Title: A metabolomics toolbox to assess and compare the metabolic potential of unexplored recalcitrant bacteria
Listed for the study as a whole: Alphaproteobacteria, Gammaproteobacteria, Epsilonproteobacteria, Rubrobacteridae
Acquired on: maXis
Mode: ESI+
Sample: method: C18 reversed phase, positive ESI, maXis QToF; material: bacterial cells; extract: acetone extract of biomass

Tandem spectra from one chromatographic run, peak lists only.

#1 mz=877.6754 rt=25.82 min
mz,intensity
90.9765,57
129.9876,53
226.9526,61
265.9622,58
362.9265,24
401.9369,31
430.9136,22
469.9233,20
877.6736,999

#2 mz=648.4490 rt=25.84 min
mz,intensity
309.2792,13
648.4499,999

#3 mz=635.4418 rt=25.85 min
mz,intensity
90.9769,165
226.9521,356
362.9267,87
635.4428,999

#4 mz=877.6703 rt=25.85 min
mz,intensity
90.9769,118
129.9880,78
226.9516,90
265.9629,86
401.9386,49
469.9241,42
877.6735,999

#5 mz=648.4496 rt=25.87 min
mz,intensity
309.2796,14
648.4494,999

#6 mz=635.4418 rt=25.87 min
mz,intensity
90.9767,75
226.9517,231
362.9268,59
633.4530,28
635.4417,999

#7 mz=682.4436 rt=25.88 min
mz,intensity
85.9980,55
129.9870,65
265.9619,133
304.9739,117
648.4499,999
648.9521,801
649.4527,404
649.9565,95

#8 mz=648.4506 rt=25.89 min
mz,intensity
265.9639,5
309.2802,17
648.4497,999

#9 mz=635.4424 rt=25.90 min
mz,intensity
90.9769,84
158.9636,34
226.9518,236
294.9398,26
362.9265,42
635.4418,999

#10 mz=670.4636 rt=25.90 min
mz,intensity
90.9772,60
129.9883,71
226.9520,106
265.9632,212
401.9377,44
635.4415,147
635.9433,118
636.4463,37
670.4628,999

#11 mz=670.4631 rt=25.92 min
mz,intensity
90.9768,51
129.9879,30
226.9515,73
265.9628,133
309.2790,29
362.9285,20
401.9402,21
635.4399,85
635.9434,43
636.4446,30
670.4625,999

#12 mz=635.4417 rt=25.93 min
mz,intensity
90.9768,101
158.9642,22
226.9516,270
294.9398,22
362.9265,51
633.4528,23
635.4421,999

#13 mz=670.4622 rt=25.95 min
mz,intensity
85.9975,9
90.9767,22
129.9880,18
226.9514,40
265.9623,58
309.2798,18
401.9384,11
635.4404,18
635.9446,13
670.4630,999

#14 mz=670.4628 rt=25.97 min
mz,intensity
90.9766,7
129.9871,9
226.9515,22
265.9624,33
309.2791,29
310.2839,8
401.9391,6
670.4620,999

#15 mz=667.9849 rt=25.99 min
mz,intensity
309.2800,999
310.2819,225

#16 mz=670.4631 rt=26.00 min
mz,intensity
90.9768,7
129.9886,7
226.9520,20
265.9630,33
309.2796,27
310.2815,7
670.4632,999

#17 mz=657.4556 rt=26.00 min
mz,intensity
265.9609,20
657.4548,999

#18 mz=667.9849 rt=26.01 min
mz,intensity
309.2796,999
310.2825,241

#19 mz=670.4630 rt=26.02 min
mz,intensity
90.9767,8
129.9879,10
226.9522,18
265.9623,26
309.2792,30
310.2838,10
401.9389,8
670.4627,999

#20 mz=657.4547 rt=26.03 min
mz,intensity
129.9879,22
265.9625,18
283.2639,18
657.4553,999

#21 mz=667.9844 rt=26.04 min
mz,intensity
309.2794,999
310.2834,306

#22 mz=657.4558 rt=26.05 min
mz,intensity
129.9883,20
226.9517,16
657.4557,999

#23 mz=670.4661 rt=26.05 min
mz,intensity
90.9770,13
129.9873,14
226.9518,17
265.9622,33
309.2801,29
310.2813,7
401.9367,6
670.4626,999

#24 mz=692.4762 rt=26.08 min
mz,intensity
226.9497,32
309.2792,46
657.4545,81
657.9562,49
692.4762,999

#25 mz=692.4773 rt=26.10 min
mz,intensity
265.9613,17
309.2792,31
657.4576,26
657.9583,16
692.4766,999

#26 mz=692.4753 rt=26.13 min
mz,intensity
309.2800,31
692.4759,999

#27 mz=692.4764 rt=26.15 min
mz,intensity
129.9877,6
265.9640,5
309.2797,44
310.2825,11
692.4758,999

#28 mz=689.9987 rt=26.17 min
mz,intensity
69.0697,111
95.0857,113
309.2799,999
310.2819,333

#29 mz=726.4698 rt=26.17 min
mz,intensity
129.9871,54
692.4764,999
692.9786,820
693.4794,306
693.9805,90

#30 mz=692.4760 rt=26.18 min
mz,intensity
129.9873,5
309.2800,46
310.2827,11
692.4764,999

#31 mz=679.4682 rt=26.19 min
mz,intensity
265.9638,21
283.2644,21
679.4685,999

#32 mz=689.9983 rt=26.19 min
mz,intensity
309.2797,999
310.2829,297

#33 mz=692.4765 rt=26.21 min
mz,intensity
129.9878,6
309.2796,37
310.2825,9
692.4762,999

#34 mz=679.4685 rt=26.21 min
mz,intensity
679.4681,999

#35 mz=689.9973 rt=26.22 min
mz,intensity
309.2804,999
310.2830,258
687.4554,141

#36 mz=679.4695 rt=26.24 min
mz,intensity
679.4678,999

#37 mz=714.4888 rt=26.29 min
mz,intensity
90.9767,33
129.9868,69
226.9514,33
265.9626,124
304.9724,35
309.2793,30
679.4669,26
714.4877,999

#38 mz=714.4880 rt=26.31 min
mz,intensity
85.9976,12
90.9765,20
129.9879,26
265.9630,76
304.9739,33
309.2788,43
714.4885,999

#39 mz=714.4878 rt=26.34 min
mz,intensity
85.9971,9
90.9767,11
129.9875,34
226.9524,16
265.9624,44
304.9732,17
309.2785,48
310.2830,13
714.4886,999

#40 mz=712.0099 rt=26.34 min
mz,intensity
85.9976,166
90.9771,146
129.9875,382
226.9519,242
265.9627,697
304.9731,316
309.2795,999
310.2828,231

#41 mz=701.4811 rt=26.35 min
mz,intensity
90.9765,188
158.9639,54
226.9515,416
294.9381,64
362.9252,189
430.9131,86
701.4807,999

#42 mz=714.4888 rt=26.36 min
mz,intensity
85.9977,13
90.9765,6
129.9879,20
226.9516,12
265.9620,41
304.9736,19
309.2796,46
310.2815,11
401.9389,6
714.4886,999

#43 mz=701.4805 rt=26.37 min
mz,intensity
90.9769,141
158.9632,52
226.9517,333
294.9396,64
362.9257,153
430.9125,78
701.4803,999

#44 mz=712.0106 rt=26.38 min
mz,intensity
90.9773,140
129.9878,507
226.9517,175
265.9626,671
304.9739,262
309.2795,999
310.2834,194

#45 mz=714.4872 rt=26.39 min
mz,intensity
85.9973,10
129.9877,14
226.9512,9
265.9624,33
304.9740,17
309.2787,40
310.2836,14
714.4885,999

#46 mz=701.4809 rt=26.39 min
mz,intensity
90.9767,113
158.9639,31
226.9516,163
294.9387,49
362.9275,111
430.9116,34
701.4807,999

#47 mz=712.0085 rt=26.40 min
mz,intensity
85.9978,125
90.9769,177
129.9873,318
226.9525,152
265.9624,629
304.9738,295
309.2793,999
310.2837,276
712.0103,113

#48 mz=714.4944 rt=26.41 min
mz,intensity
90.9772,11
129.9878,17
226.9520,9
265.9628,43
304.9742,23
309.2786,41
310.2838,9
714.4894,999

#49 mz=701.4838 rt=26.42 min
mz,intensity
90.9768,81
158.9650,32
226.9524,163
294.9398,24
309.2806,25
362.9273,62
430.9132,43
701.4821,999

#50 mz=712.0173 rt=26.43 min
mz,intensity
85.9976,178
90.9769,229
129.9873,389
226.9517,297
265.9628,916
304.9729,301
309.2794,999
310.2837,208
709.9694,135

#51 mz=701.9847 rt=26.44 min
mz,intensity
90.9771,117
158.9645,35
226.9519,247
294.9404,43
362.9272,76
430.9167,53
701.9835,999

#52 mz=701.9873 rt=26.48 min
mz,intensity
90.9767,272
158.9638,90
226.9518,462
294.9398,70
362.9257,213
430.9153,72
701.9839,999

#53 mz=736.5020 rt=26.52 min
mz,intensity
309.2789,41
736.5029,999

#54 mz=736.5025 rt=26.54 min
mz,intensity
309.2777,41
310.2839,21
736.5016,999

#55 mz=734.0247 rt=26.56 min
mz,intensity
309.2785,999

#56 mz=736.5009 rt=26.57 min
mz,intensity
309.2790,35
736.5013,999

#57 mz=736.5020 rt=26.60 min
mz,intensity
309.2794,47
310.2835,12
736.5021,999

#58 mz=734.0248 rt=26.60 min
mz,intensity
309.2798,999
310.2834,190

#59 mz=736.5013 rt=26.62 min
mz,intensity
309.2788,44
310.2811,11
736.5015,999

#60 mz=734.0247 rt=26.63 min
mz,intensity
309.2790,999
310.2818,246
734.0249,150
